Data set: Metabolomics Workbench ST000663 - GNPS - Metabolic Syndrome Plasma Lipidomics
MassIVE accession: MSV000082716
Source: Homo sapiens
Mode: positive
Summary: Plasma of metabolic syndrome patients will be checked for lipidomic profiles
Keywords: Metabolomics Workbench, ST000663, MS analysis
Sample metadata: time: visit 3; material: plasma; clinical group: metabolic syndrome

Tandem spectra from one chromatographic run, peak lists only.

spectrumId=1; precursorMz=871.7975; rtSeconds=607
# Mass,Relative intensity
261.2210,93
549.4846,117
550.4882,181
571.4702,113
572.4726,208
573.4848,490
574.4883,831
575.5003,578
576.5034,999
577.5146,67
578.5190,130
597.4849,426
598.4883,828
599.5004,185
600.5038,372
602.5179,151
836.7172,139
854.7266,847

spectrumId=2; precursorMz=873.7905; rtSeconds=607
# Mass,Relative intensity
550.4913,113
551.4893,110
572.4719,103
573.4796,206
574.4875,469
575.4938,755
576.4988,999
577.5075,653
578.5102,524
598.4871,269
599.4922,577
600.4981,655
601.5092,210
602.5126,223
603.5273,107
786.5980,167
838.7295,124
856.7336,899

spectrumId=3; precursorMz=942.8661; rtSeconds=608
# Mass,Relative intensity
88.1133,999
89.1172,181
102.1289,896
547.4689,53
575.4976,80
577.5161,108
599.4995,68
601.5228,95
604.5223,62
605.5527,108
626.5219,69
627.5213,63
631.5533,137
633.5799,44
662.4243,58
664.4410,52
925.6637,49
925.7710,80

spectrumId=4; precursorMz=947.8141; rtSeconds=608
# Mass,Relative intensity
311.2366,53
337.2736,56
339.2882,54
599.5002,292
600.5031,483
601.5156,648
602.5192,999
624.5043,87
625.5160,240
626.5202,458
647.4990,151
648.5031,330
649.5135,197
650.5176,476
652.5328,45
674.5170,65
912.7411,48
930.7559,620

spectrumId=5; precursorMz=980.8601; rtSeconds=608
# Mass,Relative intensity
102.1287,403
587.4841,17
655.4851,16
963.7225,195
980.8521,999

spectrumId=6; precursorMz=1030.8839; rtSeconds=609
# Mass,Relative intensity
102.1286,277
228.2704,22
821.4831,44
826.6603,18
839.4550,18
839.4783,18
851.5406,15
858.7506,31
863.5341,37
935.5539,106
953.5625,79
965.5695,16
977.6143,20
995.8795,33
1013.6566,27
1013.6832,16
1027.3499,20
1030.8695,999

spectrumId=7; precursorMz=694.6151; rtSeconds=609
# Mass,Relative intensity
153.0882,49
219.1354,57
457.3658,107
579.5316,999
677.5760,117
677.6020,113

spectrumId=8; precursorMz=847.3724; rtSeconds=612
# Mass,Relative intensity
547.4688,570
548.4731,71
549.4840,999
550.4883,132
573.4844,707
574.4893,95
575.4992,658
576.5037,86
577.5150,42
601.5159,580
602.5211,77
829.7233,126

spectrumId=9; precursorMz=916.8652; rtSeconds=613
# Mass,Relative intensity
88.1136,999
601.5167,182
603.5309,717
605.5471,728
617.5120,65
899.7629,179

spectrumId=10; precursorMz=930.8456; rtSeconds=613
# Mass,Relative intensity
102.1287,447
930.8389,999

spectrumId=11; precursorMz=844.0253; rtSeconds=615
# Mass,Relative intensity
250.2507,135
252.2654,61
518.5287,204
537.4858,119
544.5432,999
546.5537,299
549.4833,90
563.4040,121
563.5112,152

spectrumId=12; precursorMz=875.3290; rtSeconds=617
# Mass,Relative intensity
573.4799,86
574.4868,248
575.4954,494
576.5038,875
577.5078,999
578.5197,227
579.5216,215
599.4968,160
600.5029,588
601.5078,761
602.5170,143
603.5220,172
839.7396,63
857.7448,524

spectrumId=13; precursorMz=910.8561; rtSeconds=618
# Mass,Relative intensity
262.2531,76
264.2668,68
287.2381,76
563.5002,163
575.5009,105
589.5165,999
599.4995,140
601.5150,227
603.5353,79
611.5051,235
612.6039,157
613.5141,206
623.5036,165
625.5181,232
637.5135,88
651.5316,106
892.8407,647
893.7523,385

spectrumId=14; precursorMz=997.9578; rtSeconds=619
# Mass,Relative intensity
88.1135,72
116.1435,144
117.1474,17
575.5107,9
599.4824,13
602.5301,11
603.5198,14
612.6269,17
630.6042,9
891.7189,9
892.8390,48
892.8701,17
910.8447,28
937.7156,38
944.6754,13
980.9023,10
994.7290,20
997.9482,999

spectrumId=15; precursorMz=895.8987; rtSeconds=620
# Mass,Relative intensity
88.1133,999
89.1166,300
574.5032,131
575.5057,119
577.5081,207
578.5200,307
579.5266,330
580.5229,462
596.5679,178
597.4802,172
598.5912,492
607.5593,161
808.5701,642
827.7037,158
848.6681,160
860.7093,207
860.7447,252
878.7169,139

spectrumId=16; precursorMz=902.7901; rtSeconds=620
# Mass,Relative intensity
577.5082,23
578.5080,18
579.5125,16
580.5311,9
600.5015,33
601.5070,69
602.5138,112
603.5177,120
604.5259,102
605.5300,85
606.5423,37
607.5464,20
627.5256,18
628.5289,27
629.5258,25
884.7678,13
885.7680,137
902.7924,999

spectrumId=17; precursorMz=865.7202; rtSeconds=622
# Mass,Relative intensity
561.4669,14
561.4836,57
563.5031,167
575.4854,64
575.5190,7
587.4935,28
587.5063,14
601.5228,73
603.5359,55
865.7131,999

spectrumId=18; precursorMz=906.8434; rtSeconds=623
# Mass,Relative intensity
102.1285,520
587.5005,31
589.5139,96
599.5057,31
601.5037,35
889.8498,30
906.8397,999

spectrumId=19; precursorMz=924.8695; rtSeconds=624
# Mass,Relative intensity
203.1791,56
269.2255,58
287.2367,98
295.2415,48
313.2560,176
315.2670,49
339.2885,171
575.5002,374
577.5151,674
601.5159,339
603.5303,971
623.5001,50
625.5143,999
627.5301,397
651.5298,848
889.7570,88
907.7682,876
921.8226,78

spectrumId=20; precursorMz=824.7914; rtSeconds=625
# Mass,Relative intensity
314.2780,53
523.4695,146
524.4736,436
525.4791,514
549.4772,278
550.4865,949
551.4922,999
552.5057,372
553.5059,337
577.5159,117
578.5161,417
579.5255,646

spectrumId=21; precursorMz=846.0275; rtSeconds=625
# Mass,Relative intensity
184.0781,175
523.4745,118
546.5512,281
548.5632,241
548.5823,40
550.5045,161
566.5927,41
574.5986,247
575.5166,41
588.5947,125
758.5591,999
828.8035,977
828.8293,49

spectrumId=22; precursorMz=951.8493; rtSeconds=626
# Mass,Relative intensity
339.2874,69
576.5033,94
601.5130,206
602.5157,334
603.5292,281
604.5334,401
626.5207,76
628.5399,72
629.5486,81
630.5507,178
650.5188,113
651.5289,339
652.5314,864
653.5480,199
654.5488,374
677.5471,84
678.5470,176
934.7853,999

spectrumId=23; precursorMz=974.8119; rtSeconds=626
# Mass,Relative intensity
116.1440,77
468.3891,25
576.4938,30
601.5229,32
602.5281,24
603.5123,26
604.5455,29
627.5357,137
629.5440,82
651.5248,56
653.5504,127
655.5739,35
673.5153,72
701.5354,35
869.8499,31
914.7061,28
957.7999,88
974.8077,999

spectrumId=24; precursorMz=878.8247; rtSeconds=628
# Mass,Relative intensity
575.5010,55
576.5017,235
577.5068,601
578.5122,999
579.5189,945
580.5261,647
581.5291,354
602.5216,235
603.5229,613
604.5233,896
605.5290,530
606.5399,53
861.7680,173

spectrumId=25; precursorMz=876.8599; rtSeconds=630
# Mass,Relative intensity
575.5002,289
576.5044,801
577.5094,999
578.5195,759
579.5226,784
601.5162,241
602.5197,841
603.5235,980
604.5347,91
605.5379,105
841.7473,48
859.7608,254
873.9719,40

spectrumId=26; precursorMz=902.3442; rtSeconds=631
# Mass,Relative intensity
577.5168,60
578.5210,112
599.5017,107
600.5054,228
601.5168,511
602.5200,999
603.5325,415
604.5356,785
605.5435,42
606.5499,44
627.5324,63
628.5361,152
866.7630,47
884.7747,291

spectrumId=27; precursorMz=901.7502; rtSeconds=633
# Mass,Relative intensity
577.5155,167
578.5200,250
599.4992,166
600.5040,299
601.5154,573
602.5190,999
603.5311,468
604.5342,801
605.5478,60
606.5510,124
627.5289,131
628.5334,270
866.7626,67
884.7716,403

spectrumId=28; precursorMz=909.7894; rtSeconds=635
# Mass,Relative intensity
102.1279,22
237.0837,14
577.5238,69
587.5281,21
603.5333,16
612.5355,38
627.5327,44
628.6321,33
629.6395,11
892.7833,33
909.7804,999

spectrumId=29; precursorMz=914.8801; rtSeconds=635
# Mass,Relative intensity
589.5156,119
591.5287,187
599.5034,89
601.5156,681
603.5312,144
613.5092,52
615.5322,999
617.5468,840
627.5288,203
629.5472,89
632.6263,62
634.6454,90
641.5450,106
896.8741,106
897.7823,313

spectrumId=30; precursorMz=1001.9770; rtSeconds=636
# Mass,Relative intensity
88.1143,33
116.1455,362
143.1225,134
577.5073,319
579.5249,101
603.5404,395
653.5714,268
851.7847,122
855.7609,491
864.5809,123
941.7198,343
941.7717,579
959.7448,303
959.7667,43
983.9074,88
984.7310,395
1001.9781,999

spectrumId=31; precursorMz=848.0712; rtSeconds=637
# Mass,Relative intensity
252.2646,69
295.3108,149
548.5696,457
549.4730,305
573.4746,519
574.4982,779
574.5938,779
575.5025,312
760.5745,598
830.7126,375
830.7898,999
830.8365,250

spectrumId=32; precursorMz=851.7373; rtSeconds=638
# Mass,Relative intensity
551.5013,336
552.5038,563
577.5167,561
578.5200,999

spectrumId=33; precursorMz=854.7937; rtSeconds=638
# Mass,Relative intensity
239.2295,20
551.5008,103
552.5018,213
553.5081,143
554.5103,214
554.5474,22
555.5097,143
577.4968,27
577.5204,107
578.5172,273
579.5237,279
580.5255,303
580.7981,15
581.5279,222
854.7924,999

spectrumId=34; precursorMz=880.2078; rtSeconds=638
# Mass,Relative intensity
577.5124,153
578.5185,579
579.5220,999
580.5255,790
603.5296,55
604.5344,286
605.5374,599
606.5411,550
862.7785,55

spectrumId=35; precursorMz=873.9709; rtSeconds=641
# Mass,Relative intensity
252.2683,93
263.2403,65
573.4874,206
574.4818,172
574.5830,621
575.5016,536
576.5053,999
599.5067,361
600.5049,617
600.6100,70
601.5188,130
602.5242,225
786.5947,378
838.7386,112
856.7294,182
856.7574,283
856.8124,113
856.8538,134

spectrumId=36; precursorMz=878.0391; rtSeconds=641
# Mass,Relative intensity
575.5014,105
576.5046,200
577.5162,657
578.5190,999
579.5315,100
580.5352,185
603.5319,466
604.5352,816
860.7727,68

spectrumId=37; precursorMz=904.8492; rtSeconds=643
# Mass,Relative intensity
575.4988,56
601.5153,117
602.5178,374
603.5247,631
604.5338,879
605.5377,999
606.5510,324
607.5541,390
630.5532,50
631.5585,97
887.7881,137

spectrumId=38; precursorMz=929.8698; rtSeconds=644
# Mass,Relative intensity
578.5176,54
601.5131,149
602.5202,254
603.5311,133
604.5354,288
605.5475,183
606.5505,340
627.5317,225
628.5324,443
629.5467,494
630.5504,999
631.5626,176
632.5662,398
656.5679,119
894.7925,64
912.8062,389

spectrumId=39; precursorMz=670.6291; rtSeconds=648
# Mass,Relative intensity
135.1145,50
147.1193,57
148.1176,66
191.1700,57
217.1876,43
246.2339,51
369.3517,229
370.3533,859
371.3564,999
371.3855,62
372.3588,858
372.3866,97
373.3677,211

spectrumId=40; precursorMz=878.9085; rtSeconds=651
# Mass,Relative intensity
551.5007,45
577.5152,914
579.5303,897
605.5463,999
861.7847,42

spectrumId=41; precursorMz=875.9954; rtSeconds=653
# Mass,Relative intensity
575.5006,465
576.5045,785
576.5427,42
577.5179,272
578.5198,777
601.5146,420
602.5179,999
602.6136,118
604.5385,108
857.7246,106
858.7531,182
858.7880,44
858.8595,72

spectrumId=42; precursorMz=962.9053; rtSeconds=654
# Mass,Relative intensity
88.1135,85
102.1286,218
613.5507,11
679.5677,13
945.8015,42
962.8971,999

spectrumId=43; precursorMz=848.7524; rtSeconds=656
# Mass,Relative intensity
151.0737,52
415.3551,215
431.3472,165
549.4868,163
551.5008,187
551.5300,75
561.5103,63
575.5005,294
577.5187,93
831.7164,979
848.7604,999

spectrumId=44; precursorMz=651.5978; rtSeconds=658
# Mass,Relative intensity
81.0742,81
161.1344,45
363.3279,376
369.3505,999
388.0958,282

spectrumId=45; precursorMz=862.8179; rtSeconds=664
# Mass,Relative intensity
561.5172,117
563.4901,48
563.5347,609
565.5475,659
575.5035,178
577.5155,144
589.5500,999
591.5609,135
603.5250,142
617.5772,54
761.5797,60
802.5920,43
845.7866,157
862.8130,920

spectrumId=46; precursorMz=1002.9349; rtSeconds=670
# Mass,Relative intensity
88.1131,92
604.5367,10
673.6016,47
675.5099,14
694.4520,15
702.6423,7
705.6496,15
921.6160,8
925.7844,13
937.5996,13
949.6780,13
961.8001,42
999.6154,13
1002.9280,999

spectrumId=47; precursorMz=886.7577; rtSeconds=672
# Mass,Relative intensity
165.0907,165
205.1230,8
429.3698,126
458.3962,40
886.7582,999

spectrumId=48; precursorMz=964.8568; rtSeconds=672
# Mass,Relative intensity
339.2869,100
597.4844,167
599.5078,134
601.5112,268
623.4907,68
623.5286,272
625.4894,102
625.5165,999
643.6080,104
656.4942,52
661.5949,105

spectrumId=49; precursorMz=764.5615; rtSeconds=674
# Mass,Relative intensity
102.1280,187
184.0731,37
369.3604,83
579.5156,84
579.5385,190
764.5668,999

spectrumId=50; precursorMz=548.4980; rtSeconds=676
# Mass,Relative intensity
73.0308,49
102.1272,43
107.0505,163
149.0609,315
167.0688,185
419.3480,674
475.4082,999
531.4056,627
531.4272,132
548.5031,335

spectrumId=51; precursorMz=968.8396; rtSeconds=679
# Mass,Relative intensity
599.4998,82
601.5162,84
603.5379,50
669.6118,520
671.5753,548
671.6305,999
673.6506,59
951.8676,483

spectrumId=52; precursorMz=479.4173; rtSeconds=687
# Mass,Relative intensity
88.1131,999
89.1165,240

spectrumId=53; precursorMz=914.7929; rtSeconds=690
# Mass,Relative intensity
88.1119,12
165.0888,147
429.3612,31
429.3790,68
486.4301,248
575.4878,46
575.5043,33
832.5747,56
896.7340,28
914.7955,999

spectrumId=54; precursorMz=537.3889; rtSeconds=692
# Mass,Relative intensity
147.0645,7
281.0535,49
282.0517,105
299.0650,20
341.0242,11
399.3116,12
399.3257,23
477.2099,38
520.1459,53
537.3942,999

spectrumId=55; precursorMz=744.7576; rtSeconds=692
# Mass,Relative intensity
111.1134,77
125.1308,49
139.1454,77
184.0727,832
298.2772,75
347.3631,41
447.4944,200
603.5192,321
603.5352,767
603.8627,214
684.3965,57
709.4891,58
727.7111,999

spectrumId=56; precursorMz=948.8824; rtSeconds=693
# Mass,Relative intensity
369.3507,117
537.4682,21
549.4863,25
577.5154,17
649.5896,415
651.6023,217
661.6111,25
675.6268,78
677.6451,21
931.8524,31
948.8757,999

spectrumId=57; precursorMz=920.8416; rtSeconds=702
# Mass,Relative intensity
369.3525,67
623.5731,999
647.5707,70
920.8421,569

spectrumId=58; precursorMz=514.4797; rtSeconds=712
# Mass,Relative intensity
88.1133,999
289.9738,66
367.1610,50
371.1593,200
384.0638,51
393.8823,77
454.1422,55
454.1858,83
497.0927,58
514.4786,765

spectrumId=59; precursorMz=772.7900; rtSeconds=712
# Mass,Relative intensity
125.1307,52
184.0722,646
279.2374,36
298.2712,59
369.3509,49
473.5058,37
475.5201,556
492.5458,321
545.5206,70
643.6299,54
649.5284,43
707.4647,57
729.4695,46
752.3821,35
755.5308,47
755.7151,35
755.7615,830
772.7856,999

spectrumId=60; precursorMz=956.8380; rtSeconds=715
# Mass,Relative intensity
165.0911,101
429.3729,52
528.4778,286
939.7470,17
956.8384,999

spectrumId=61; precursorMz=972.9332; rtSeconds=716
# Mass,Relative intensity
601.5179,197
603.5298,57
651.5983,56
671.5850,55
671.6234,71
673.6451,999
675.6592,755
699.6619,85
865.5474,49
955.9073,209
972.9255,943

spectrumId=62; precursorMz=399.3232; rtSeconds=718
# Mass,Relative intensity
88.1106,40
173.0937,46
199.0714,43
256.9653,328
274.9751,63
338.9667,999
339.1560,60
356.9777,172
381.3152,168
399.3252,751

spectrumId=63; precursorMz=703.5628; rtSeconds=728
# Mass,Relative intensity
184.0721,68
247.1292,31
317.2077,24
335.2179,57
372.0994,10
430.0877,10
563.4420,30
585.4616,13
603.4680,13
614.4620,36
615.4725,223
632.4785,36
685.5498,156
686.5602,23
703.5623,999

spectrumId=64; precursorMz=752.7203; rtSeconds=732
# Mass,Relative intensity
88.1138,54
369.3511,999
752.7259,250

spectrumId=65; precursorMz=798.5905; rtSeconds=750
# Mass,Relative intensity
149.0225,233
167.0331,85
261.1485,42
279.1597,95
391.2839,999
738.3889,43
738.4333,47
798.6014,150

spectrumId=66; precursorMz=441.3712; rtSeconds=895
# Mass,Relative intensity
88.1135,555
172.9377,252
214.9547,141
260.9661,155
298.9453,443
320.9284,229
321.2105,688
339.2188,118
380.9590,999
381.2012,125
381.2356,187
383.3102,94
441.3686,672

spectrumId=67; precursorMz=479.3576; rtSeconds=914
# Mass,Relative intensity
88.1131,999
89.1162,222

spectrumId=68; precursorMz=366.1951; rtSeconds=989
# Mass,Relative intensity
88.1132,330
201.0452,146
279.0922,999
366.1980,140

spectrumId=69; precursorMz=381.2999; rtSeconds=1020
# Mass,Relative intensity
88.1128,57
102.1292,122
103.1322,62
172.9435,53
218.9532,19
234.9370,16
258.9875,20
260.9594,111
261.0219,16
276.9905,17
278.9724,38
279.0937,34
280.0978,89
298.9539,66
320.9582,48
320.9769,20
321.2104,27
381.2987,999

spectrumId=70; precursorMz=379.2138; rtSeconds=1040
# Mass,Relative intensity
149.0234,231
172.9478,71
214.9532,999
232.9684,239
256.9682,286
257.0027,147
257.9697,52
258.9478,87
258.9685,400
275.0125,179
276.9679,72
300.8809,94
318.9138,174
318.9995,135

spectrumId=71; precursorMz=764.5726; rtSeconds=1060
# Mass,Relative intensity
102.1282,139
184.0742,10
413.2726,7
579.5311,153
764.5679,999

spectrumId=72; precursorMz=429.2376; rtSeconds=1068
# Mass,Relative intensity
88.1189,53
128.9540,92
164.9207,145
280.9278,52
284.8703,122
306.9407,66
322.8954,112
322.9453,101
324.9223,135
325.0060,107
367.0086,96
368.9117,96
368.9339,96
368.9486,90
369.1866,72
383.3232,98
405.9335,120
429.2390,999

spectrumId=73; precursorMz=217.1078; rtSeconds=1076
# Mass,Relative intensity
59.0559,21
81.0731,20
83.0485,25
95.0876,22
98.9766,211
111.0487,50
129.0685,51
155.0682,84
157.0137,107
173.0805,71
173.1205,24
175.0366,24
175.0572,24
182.0831,24
182.0968,36
199.0930,25
200.0992,127
217.1062,999

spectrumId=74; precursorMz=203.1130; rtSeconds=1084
# Mass,Relative intensity
83.0000,573
91.0598,104
101.0098,999
101.9488,69
102.0082,55
111.0056,72
119.0184,284
125.0314,61
142.9281,114
143.0192,344
143.0367,109
143.0540,494
161.0242,145
161.0675,353
168.1160,53
173.1057,150
185.0986,56
186.0743,75
